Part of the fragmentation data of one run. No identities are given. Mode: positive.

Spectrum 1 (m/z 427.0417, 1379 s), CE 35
410.944 100
278.207 16
412.087 16
409.279 11
394.909 7
385.936 5
408.335 4
390.950 4
352.035 3
308.302 3
205.171 3
338.863 3
382.997 2
417.289 2
383.966 2
396.097 2
366.049 2
380.953 2

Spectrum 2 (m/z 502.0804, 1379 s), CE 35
412.979 100

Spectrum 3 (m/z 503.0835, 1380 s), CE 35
414.006 100
412.980 26
323.198 7
325.265 2

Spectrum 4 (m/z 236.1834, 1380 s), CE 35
86.072 100
166.171 96
87.116 56
151.056 8
221.121 3

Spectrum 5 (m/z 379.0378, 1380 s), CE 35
310.973 100
309.980 32

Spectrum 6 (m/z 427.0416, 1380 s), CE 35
410.966 100
412.063 15
278.177 13
408.830 10
395.046 6
417.770 6
396.065 5
381.174 5
279.297 4
383.273 4
403.872 3
345.005 3
385.127 3
407.964 3
338.183 2
386.016 2

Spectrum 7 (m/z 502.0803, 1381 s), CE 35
412.980 100

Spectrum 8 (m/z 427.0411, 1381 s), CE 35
411.032 100
412.075 20
278.169 17
409.142 12
410.405 7
395.029 5
396.126 3
412.970 3
408.053 3
341.105 3
279.118 2
381.048 2
354.921 2
380.380 2
203.979 2
337.230 2
390.723 2

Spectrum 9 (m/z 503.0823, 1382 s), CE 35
414.097 100
412.995 28
323.237 7
325.165 5

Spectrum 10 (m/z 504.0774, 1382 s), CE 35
413.039 100
414.990 58
414.116 14
323.146 4
374.906 2

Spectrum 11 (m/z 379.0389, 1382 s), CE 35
310.975 100
309.956 32

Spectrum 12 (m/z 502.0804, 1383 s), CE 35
413.047 100

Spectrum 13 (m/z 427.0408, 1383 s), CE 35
410.970 100
412.011 19
409.092 14
278.258 13
410.207 11
408.165 5
381.896 5
397.191 4
416.036 4
367.057 4
386.964 3
307.143 3
374.354 3
390.689 3
383.191 3
396.215 3
394.965 3
279.108 2
354.425 2
352.285 2
262.942 2
265.227 2
400.156 2

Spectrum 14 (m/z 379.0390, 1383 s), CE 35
310.958 100
310.039 41

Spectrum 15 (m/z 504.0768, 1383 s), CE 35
413.011 100
414.987 41
414.158 9
323.094 4
374.851 3

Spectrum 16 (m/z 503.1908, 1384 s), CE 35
414.075 100
413.162 27
323.212 9
311.122 3
175.095 3
325.150 2

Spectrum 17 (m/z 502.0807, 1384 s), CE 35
412.998 100

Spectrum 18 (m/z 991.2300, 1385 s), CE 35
463.088 100
828.822 29
974.506 19
832.725 17
960.557 14
744.510 13
889.593 13
893.825 12
896.848 12
834.263 11
924.228 11
287.026 10
902.242 8
949.887 8
452.012 6
877.565 6
737.262 6
379.111 5
827.992 5
666.919 5
874.703 5
510.497 5
825.196 4
743.460 4
639.125 4
458.046 4
829.641 4
649.445 4

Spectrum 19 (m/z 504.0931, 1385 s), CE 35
412.988 100
415.071 45
414.000 9
323.188 3
374.951 3

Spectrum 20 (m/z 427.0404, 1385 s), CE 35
410.919 100
278.167 20
412.057 15
409.113 10
394.989 7
408.200 5
383.078 4
396.147 4
283.149 3
397.331 3
381.216 2
345.958 2

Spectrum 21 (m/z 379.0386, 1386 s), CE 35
311.011 100
310.124 42

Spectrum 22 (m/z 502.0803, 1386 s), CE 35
413.067 100

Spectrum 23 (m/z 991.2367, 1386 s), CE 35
463.101 100
828.769 51
287.194 19
936.045 11
653.410 6
910.574 6
754.253 6
959.107 6
837.815 5
764.260 5
464.473 3
643.312 3
757.910 3
947.057 2
978.907 2
565.166 2
877.062 2
777.962 2
945.247 2
808.037 2

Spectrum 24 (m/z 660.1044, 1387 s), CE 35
531.044 100
219.199 15
584.990 11
428.034 9
348.090 5
255.098 4

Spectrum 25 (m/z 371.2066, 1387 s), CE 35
355.013 100
209.036 75
353.066 39
191.180 31
324.928 20
173.202 7
151.106 5
291.210 5
339.089 4
147.124 4
354.075 4
129.020 4
290.119 3
313.263 3
342.902 3
133.135 3
297.158 3
259.277 3
326.980 3
310.196 3
283.020 2
340.978 2
286.881 2

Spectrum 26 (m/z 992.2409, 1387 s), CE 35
828.790 100
463.134 77
287.186 28
366.660 9
464.103 8
668.267 7
586.921 6
830.647 4
974.030 4
927.184 4
766.761 3
353.053 3
829.693 3
625.190 2
491.280 2
826.052 2
777.981 2
923.919 2
736.681 2
367.387 2
943.533 2
956.141 2

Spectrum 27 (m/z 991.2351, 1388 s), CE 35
463.091 100
829.094 32
828.418 18
287.023 12
366.927 12
625.209 8
959.313 4
660.181 4
769.705 3
810.919 3
823.084 3
599.357 2
606.934 2
463.771 2
815.135 2
365.046 2

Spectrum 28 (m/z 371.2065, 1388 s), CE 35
209.099 100
355.021 67
191.229 32
352.918 27
163.176 4
327.715 3
146.837 3
173.161 3
353.911 3
356.287 3
338.998 3
128.987 2

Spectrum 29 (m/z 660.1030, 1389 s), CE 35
530.958 100
219.130 15
585.094 14
427.983 9
348.155 6
255.075 4
641.987 2

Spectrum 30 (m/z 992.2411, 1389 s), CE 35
463.111 100
828.659 56
287.054 15
829.579 10
961.763 7
881.948 5
464.089 5
710.887 4
639.203 4
367.080 3
959.487 3
553.142 3
879.239 3
974.731 3
845.433 2
736.470 2
373.126 2
764.229 2
654.274 2
948.823 2

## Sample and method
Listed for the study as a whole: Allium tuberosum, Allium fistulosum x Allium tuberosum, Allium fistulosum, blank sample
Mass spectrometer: LTQ-FT (Thermo Fisher Scientific)
Sample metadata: tissue: leaf; cultivar: Nissatonegi; organism: Allium fistulosum
Title: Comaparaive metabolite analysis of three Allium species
